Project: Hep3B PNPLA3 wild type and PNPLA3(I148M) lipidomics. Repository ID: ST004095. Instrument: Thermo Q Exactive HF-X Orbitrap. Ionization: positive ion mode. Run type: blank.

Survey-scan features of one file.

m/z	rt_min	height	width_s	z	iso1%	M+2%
949.9192	18.82	8.9e4	12	-	-	-
908.2571	18.82	8.8e4	6	-	-	-
369.2980	18.84	1.1e5	8	-	-	-
695.6446	18.84	9.3e4	6	-	-	-
679.6046	18.84	9.1e4	8	-	-	-
251.2004	18.85	1.6e5	44	-	-	-
647.6458	18.85	1.5e5	22	-	-	-
231.1591	18.85	1.5e5	60	-	-	-
816.7176	18.85	1.3e5	45	-	-	-
229.1047	18.85	1.2e5	10	-	-	-
549.4814	18.85	1.2e5	31	-	-	-
304.1752	18.85	1.2e5	15	-	-	-
983.8140	18.85	1.1e5	39	-	-	-
452.3579	18.85	1.1e5	33	-	-	-
243.2066	18.85	1.0e5	13	-	-	-
255.1582	18.85	1.0e5	11	-	-	-
1311.1738	18.85	9.7e4	14	-	-	-
335.2200	18.87	1.3e5	111	-	-	-
492.3666	18.87	1.3e5	42	-	-	-
233.1534	18.87	1.2e5	5	-	-	-
325.2725	18.87	7.8e4	8	-	-	-
708.5112	18.88	1.6e5	7	-	-	-
360.3232	18.88	1.5e5	154	-	-	-
696.2191	18.88	1.2e5	35	-	-	-
707.0815	18.88	1.1e5	7	-	-	-
509.4744	18.88	1.1e5	13	-	-	-
287.0806	18.88	9.4e4	6	-	-	-
269.1742	18.88	9.0e4	6	-	-	-
647.6251	18.90	1.4e5	10	-	-	-
751.6330	18.90	1.3e5	6	-	-	-
216.1593	18.90	1.2e5	27	-	-	-
987.8898	18.90	8.9e4	8	-	-	-
542.4265	18.91	1.4e5	7	-	-	-
609.6036	18.91	1.1e5	6	-	-	-
291.2526	18.91	1.0e5	12	-	-	-
299.2214	18.93	1.2e5	11	-	-	-
224.1854	18.93	1.1e5	9	-	-	-
259.1902	18.93	1.1e5	27	-	-	-
748.6664	18.94	1.8e5	54	-	-	-
392.2874	18.94	1.7e5	57	-	-	-
